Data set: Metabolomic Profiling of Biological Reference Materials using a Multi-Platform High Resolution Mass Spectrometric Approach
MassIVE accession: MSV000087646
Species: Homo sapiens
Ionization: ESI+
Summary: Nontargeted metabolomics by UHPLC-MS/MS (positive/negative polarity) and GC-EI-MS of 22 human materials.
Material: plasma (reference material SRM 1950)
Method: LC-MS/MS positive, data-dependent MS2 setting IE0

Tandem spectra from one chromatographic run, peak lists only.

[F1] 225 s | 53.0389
50.0155   2, 51.0233   8, 53.0389   100

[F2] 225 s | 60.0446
60.0446   100, 60.0527   69, 60.0810   65

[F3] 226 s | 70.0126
51.8435   2, 56.9651   100, 58.5047   3, 67.5100   25, 68.0496   3

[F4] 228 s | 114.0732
68.0495   2, 72.0807   7, 72.9371   100, 73.0468   11, 90.9476   63, 91.0573   45, 108.9582   16

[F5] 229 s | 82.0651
54.0422   14, 55.0181   7, 58.9980   29, 70.1020   6, 71.0292   100, 76.0624   7, 77.0083   26, 80.0343   40, 80.0575   39, 82.0650   18

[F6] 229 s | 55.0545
51.0231   1, 53.0025   14, 53.0137   2, 53.0389   34, 55.0545   100

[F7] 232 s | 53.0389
50.0155   3, 51.0233   8, 53.0389   100

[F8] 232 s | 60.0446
59.9616   1, 59.9906   1, 60.0446   100, 60.0527   71, 60.0810   60

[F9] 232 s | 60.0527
54.0058   1, 60.0527   100

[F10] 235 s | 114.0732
68.0496   2, 71.0322   3, 72.0808   8, 72.9371   100, 73.0468   10, 90.9476   63, 91.0573   46, 108.9582   17

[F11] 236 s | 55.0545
51.0233   2, 53.0025   15, 53.0389   34, 55.0546   100

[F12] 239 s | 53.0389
50.0155   3, 51.0233   8, 53.0389   100

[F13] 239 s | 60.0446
60.0447   100, 60.0527   76, 60.0810   59

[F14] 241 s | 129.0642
55.9347   79, 57.0523   4, 70.9580   6, 88.9684   19, 90.9476   4, 101.0254   6, 101.0693   100, 106.0041   5, 106.9791   4, 129.0641   56

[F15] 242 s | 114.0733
72.0808   8, 72.9371   100, 73.0468   11, 90.9477   64, 91.0573   47, 108.9582   19

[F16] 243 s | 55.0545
51.0233   1, 53.0026   15, 53.0389   35, 55.0545   100

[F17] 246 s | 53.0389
50.0155   3, 51.0233   7, 53.0389   100

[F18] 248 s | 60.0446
54.0058   1, 60.0446   100

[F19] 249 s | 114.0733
68.0495   3, 72.0808   10, 72.9371   100, 73.0468   13, 90.9476   61, 91.0573   54, 108.9582   17

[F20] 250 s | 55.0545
51.0232   1, 53.0025   16, 53.0389   35, 55.0545   100

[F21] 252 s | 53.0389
50.0155   2, 51.0233   9, 53.0389   100

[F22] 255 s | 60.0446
54.0058   1, 60.0446   100

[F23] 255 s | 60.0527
52.0414   1, 60.0527   100

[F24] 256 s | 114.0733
72.0808   10, 72.9371   100, 73.0468   13, 90.9476   63, 91.0573   55, 108.9582   18

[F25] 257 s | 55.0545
51.0233   2, 53.0026   16, 53.0389   36, 55.0545   100

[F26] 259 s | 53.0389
50.0155   3, 51.0233   8, 53.0389   100

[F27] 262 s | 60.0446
59.9305   1, 60.0447   100, 60.0527   79, 60.0810   60

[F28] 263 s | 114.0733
72.0807   8, 72.9371   100, 73.0467   11, 90.9476   61, 91.0573   47, 108.9582   16

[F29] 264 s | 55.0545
51.0234   1, 53.0025   15, 53.0389   35, 55.0545   100

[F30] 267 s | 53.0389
50.0155   3, 51.0233   8, 53.0389   100

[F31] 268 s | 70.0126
53.0388   2, 55.9348   2, 56.9651   100, 67.5100   21, 68.0496   3

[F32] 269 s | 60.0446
54.0059   1, 60.0446   100

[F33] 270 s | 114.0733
72.0808   7, 72.9371   100, 73.0468   12, 90.9476   63, 91.0573   48, 108.9583   16

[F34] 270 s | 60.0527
50.0746   1, 60.0528   100

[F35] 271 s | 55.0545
51.0234   1, 53.0026   16, 53.0389   38, 55.0546   100

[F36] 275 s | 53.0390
50.0155   2, 51.0233   7, 53.0389   100

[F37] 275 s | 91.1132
61.0106   13, 62.9899   14, 65.0387   10, 72.9371   91, 73.0468   95, 74.0866   9, 79.0209   28, 81.0002   16, 88.1161   3, 91.1131   100

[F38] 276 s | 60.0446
60.0446   100, 60.0527   89, 60.0810   62

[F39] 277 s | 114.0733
68.0496   3, 72.0808   10, 72.9371   100, 73.0467   13, 90.9476   64, 91.0573   57, 108.9582   16

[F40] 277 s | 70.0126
56.2537   2, 56.9651   100, 58.5048   6, 67.5100   21, 68.0497   3

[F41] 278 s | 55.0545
51.0234   1, 53.0025   13, 53.0389   33, 55.0545   100

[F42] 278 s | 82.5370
53.0388   4, 54.0419   6, 55.0182   4, 55.0545   100, 56.0496   4, 58.9981   10, 71.0291   46, 77.0083   9, 80.0344   16, 80.0575   12

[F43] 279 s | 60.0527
53.0110   1, 54.5412   1, 60.0527   100

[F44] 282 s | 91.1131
61.0107   12, 62.9898   17, 65.0388   15, 72.9371   96, 73.0468   100, 74.0868   8, 75.0258   5, 79.0210   26, 81.0001   20, 91.1131   91

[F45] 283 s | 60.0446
54.0058   1, 56.9492   1, 60.0447   100

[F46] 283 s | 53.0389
50.0155   2, 51.0233   7, 53.0389   100

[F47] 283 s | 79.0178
53.0026   14, 53.0389   9, 55.0182   5, 56.9651   100, 58.5050   2, 67.5099   17, 74.9754   2, 76.5152   26, 79.0214   2

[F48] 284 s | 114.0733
72.0808   9, 72.9371   100, 73.0468   13, 90.9476   64, 91.0573   56, 108.9582   16

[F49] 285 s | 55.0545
51.0234   1, 53.0026   16, 53.0389   38, 55.0545   100

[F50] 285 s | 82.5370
53.0389   5, 55.0184   5, 55.0546   100, 58.9981   18, 71.0291   54, 77.0084   17, 80.0342   21, 80.0576   14

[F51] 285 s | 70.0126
52.6546   2, 54.5505   2, 56.9651   100, 60.9577   2, 67.5099   26

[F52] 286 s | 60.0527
54.0059   1, 60.0527   100

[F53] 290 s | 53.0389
50.0156   3, 51.0233   9, 53.0389   100

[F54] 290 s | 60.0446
60.0446   100, 60.0527   79, 60.0810   62

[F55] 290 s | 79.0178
51.0232   2, 53.0026   14, 53.0390   9, 55.0181   4, 56.9651   100, 67.5100   22, 76.5151   24, 79.0212   3

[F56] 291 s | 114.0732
72.0807   7, 72.9371   100, 73.0467   12, 90.9476   64, 91.0573   47, 108.9582   18

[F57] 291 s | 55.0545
51.0231   2, 53.0026   16, 53.0389   35, 55.0545   100

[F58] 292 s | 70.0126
52.3855   2, 53.0388   3, 56.9651   100, 58.5047   3, 67.5100   24, 68.0500   3

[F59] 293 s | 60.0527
58.6504   1, 60.0446   100, 60.0527   88, 60.0810   76

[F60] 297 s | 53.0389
50.0155   2, 51.0233   7, 53.0389   100

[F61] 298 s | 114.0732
72.0807   7, 72.9371   100, 73.0468   11, 90.9476   62, 91.0573   48, 108.9582   17

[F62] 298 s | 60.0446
59.9613   1, 60.0446   100, 60.0527   90, 60.0810   68

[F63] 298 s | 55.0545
51.0233   1, 53.0025   15, 53.0389   36, 55.0545   100

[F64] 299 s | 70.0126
56.9650   100, 58.5048   3, 60.9935   3, 65.1756   2, 67.5099   22

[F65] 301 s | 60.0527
60.0446   100, 60.0527   94, 60.0810   80

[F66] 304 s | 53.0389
50.0155   3, 51.0233   7, 53.0389   100

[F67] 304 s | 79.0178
53.0025   12, 53.0389   9, 55.0182   5, 56.9650   100, 61.0399   3, 67.5099   19, 76.5151   30, 79.0211   4

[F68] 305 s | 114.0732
72.0807   8, 72.9371   100, 73.0468   11, 90.9476   65, 91.0573   49, 108.9582   16

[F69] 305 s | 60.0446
57.0610   1, 60.0446   100

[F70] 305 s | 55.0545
53.0026   15, 53.0389   36, 55.0545   100

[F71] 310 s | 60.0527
59.9611   1, 60.0446   100, 60.0527   84, 60.0810   76

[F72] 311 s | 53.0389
50.0155   3, 51.0233   8, 53.0389   100

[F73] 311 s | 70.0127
56.9651   100, 58.5046   3, 67.5100   25

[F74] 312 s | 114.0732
68.0495   2, 72.0808   7, 72.9371   100, 73.0468   12, 86.0599   3, 90.9476   62, 91.0573   49, 108.9582   15

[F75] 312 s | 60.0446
54.0059   1, 60.0446   100

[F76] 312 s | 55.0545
50.0155   1, 51.0232   2, 53.0025   15, 53.0389   38, 55.0545   100

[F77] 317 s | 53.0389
50.0154   2, 51.0233   9, 53.0389   100

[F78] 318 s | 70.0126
56.9651   100, 58.5049   3, 67.5100   21, 68.0497   5

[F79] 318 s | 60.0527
54.9429   1, 60.0527   100

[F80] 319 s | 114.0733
72.0808   9, 72.9371   100, 73.0468   11, 90.9476   63, 91.0573   48, 108.9582   18

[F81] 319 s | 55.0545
51.0233   2, 53.0026   14, 53.0389   35, 55.0546   100

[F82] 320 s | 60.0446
54.0059   1, 60.0447   100

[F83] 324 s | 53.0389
50.0155   3, 51.0233   8, 53.0389   100

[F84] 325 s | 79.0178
53.0025   13, 53.0390   9, 55.0182   4, 56.9651   100, 61.0398   3, 67.5099   22, 76.5151   26, 79.0214   4

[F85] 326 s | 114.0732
72.0807   8, 72.9371   100, 73.0467   11, 90.9476   63, 91.0573   48, 108.9582   15

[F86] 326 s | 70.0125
56.9650   100, 58.5047   3, 63.2464   2, 67.5100   18

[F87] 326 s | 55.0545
51.0234   1, 53.0025   16, 53.0389   37, 55.0545   100

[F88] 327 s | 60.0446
54.0059   1, 60.0446   100

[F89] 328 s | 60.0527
59.9611   1, 60.0446   100, 60.0527   81, 60.0810   75

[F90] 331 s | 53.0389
50.0154   3, 51.0233   8, 53.0389   100

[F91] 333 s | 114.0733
72.0808   8, 72.9371   100, 73.0468   11, 90.9477   64, 91.0573   53, 108.9583   16

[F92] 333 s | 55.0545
53.0026   17, 53.0389   36, 55.0545   100

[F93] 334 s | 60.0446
59.9613   1, 60.0447   100, 60.0527   77, 60.0810   64

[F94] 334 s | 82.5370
55.0546   100, 58.9981   14, 59.9986   4, 71.0292   40, 71.0945   4, 77.0083   12, 80.0344   20, 80.0575   12

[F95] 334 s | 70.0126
56.9651   100, 58.5048   5, 67.5099   19, 68.0496   3

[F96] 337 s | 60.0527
54.0059   1, 60.0527   100

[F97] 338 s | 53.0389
50.0155   2, 51.0233   8, 53.0389   100

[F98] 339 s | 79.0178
53.0025   12, 53.0389   7, 55.0182   6, 56.9651   100, 61.0286   2, 67.5099   19, 76.5151   28, 79.0214   2

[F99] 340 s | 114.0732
72.0808   8, 72.9371   100, 73.0468   11, 90.9476   61, 91.0573   51, 108.9582   17

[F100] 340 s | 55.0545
51.0232   2, 53.0026   14, 53.0389   33, 55.0546   100

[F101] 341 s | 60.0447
59.9306   1, 60.0447   100, 60.0528   90, 60.0810   65

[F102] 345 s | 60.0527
51.0921   1, 60.0528   100

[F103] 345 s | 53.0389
50.0154   3, 51.0233   8, 53.0389   100

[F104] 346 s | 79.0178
52.0311   2, 53.0025   11, 53.0389   11, 55.0181   4, 56.9651   100, 58.5048   3, 61.0288   2, 61.0398   3, 67.5100   20, 76.5151   26

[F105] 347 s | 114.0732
72.0808   8, 72.9371   100, 73.0468   12, 90.9476   63, 91.0573   53, 108.9582   17

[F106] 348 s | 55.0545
51.0233   2, 53.0025   15, 53.0389   33, 55.0545   100

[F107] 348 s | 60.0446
59.9306   1, 60.0446   100, 60.0527   90, 60.0810   70

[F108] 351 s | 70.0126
56.9651   100, 58.4826   3, 58.5048   3, 67.5099   22

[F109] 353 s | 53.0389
50.0155   3, 51.0233   8, 53.0389   100

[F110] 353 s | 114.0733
68.0495   2, 72.0808   8, 72.9371   100, 73.0468   11, 90.9476   63, 91.0573   52, 108.9582   16

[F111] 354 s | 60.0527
59.9305   1, 59.9612   1, 60.0446   100, 60.0527   83, 60.0810   68

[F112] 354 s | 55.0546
51.0233   1, 53.0025   16, 53.0389   37, 55.0545   100

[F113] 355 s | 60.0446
54.0057   1, 60.0446   100

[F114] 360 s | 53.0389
50.0155   2, 51.0233   8, 53.0389   100

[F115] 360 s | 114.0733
72.0808   8, 72.9371   100, 73.0468   12, 90.9477   64, 91.0573   58, 108.9583   17

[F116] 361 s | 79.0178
53.0025   15, 53.0390   12, 55.0183   5, 56.9651   100, 58.5048   2, 60.9869   3, 63.2105   2, 67.5100   27, 76.5151   27, 79.0211   4

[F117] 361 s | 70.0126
56.9651   100, 58.5048   4, 65.7835   2, 67.5100   24

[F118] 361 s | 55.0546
51.0233   2, 53.0026   14, 53.0390   35, 55.0546   100
